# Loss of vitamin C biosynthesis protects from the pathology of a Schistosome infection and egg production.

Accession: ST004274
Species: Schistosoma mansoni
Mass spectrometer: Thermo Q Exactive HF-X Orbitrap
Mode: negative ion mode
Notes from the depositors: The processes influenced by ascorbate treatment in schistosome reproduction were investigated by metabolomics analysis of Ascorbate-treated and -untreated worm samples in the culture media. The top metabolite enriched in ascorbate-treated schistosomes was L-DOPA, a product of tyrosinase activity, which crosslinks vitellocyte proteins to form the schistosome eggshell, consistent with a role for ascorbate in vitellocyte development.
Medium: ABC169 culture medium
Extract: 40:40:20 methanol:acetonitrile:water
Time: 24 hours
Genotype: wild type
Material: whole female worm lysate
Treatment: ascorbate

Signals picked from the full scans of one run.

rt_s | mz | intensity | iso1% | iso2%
558 | 298.932 | 1.6e5 | - | -
559 | 392.943 | 2.6e5 | - | -
559 | 78.960 | 1.1e5 | - | -
559 | 241.012 | 1.1e5 | - | -
559 | 166.015 | 1.1e5 | - | -
559 | 237.092 | 9.4e4 | - | -
560 | 115.004 | 2.0e6 | - | -
560 | 164.981 | 4.9e5 | - | -
560 | 165.067 | 1.0e5 | - | -
561 | 101.024 | 2.1e6 | - | -
561 | 827.268 | 1.1e6 | 40 | 12
561 | 319.044 | 2.7e5 | - | -
561 | 171.066 | 1.5e5 | - | -
561 | 157.062 | 9.7e4 | - | -
561 | 282.958 | 8.7e4 | - | -
563 | 443.153 | 1.4e5 | - | -
563 | 343.090 | 9.9e4 | - | -
563 | 165.012 | 9.5e4 | - | -
564 | 425.081 | 6.6e5 | 13 | 13
564 | 103.004 | 4.6e5 | - | -
565 | 101.061 | 2.0e6 | - | -
565 | 210.008 | 2.0e5 | - | -
565 | 96.987 | 1.2e5 | - | -
565 | 707.226 | 1.1e5 | - | -
566 | 114.056 | 1.9e6 | - | -
566 | 368.059 | 3.3e5 | 18 | -
566 | 360.141 | 1.5e5 | - | -
566 | 89.044 | 1.1e5 | - | -
567 | 100.986 | 1.4e5 | - | -
568 | 165.059 | 5.8e5 | - | -
568 | 165.015 | 3.7e5 | - | -
568 | 132.986 | 3.0e5 | - | -
568 | 137.996 | 1.2e5 | - | -
570 | 133.043 | 3.5e5 | - | -
570 | 71.014 | 2.6e5 | - | -
570 | 255.237 | 2.0e5 | - | -
570 | 374.157 | 1.7e5 | - | -
570 | 133.019 | 1.6e5 | - | -
570 | 255.225 | 1.0e5 | - | -
571 | 989.321 | 3.5e5 | 43 | -
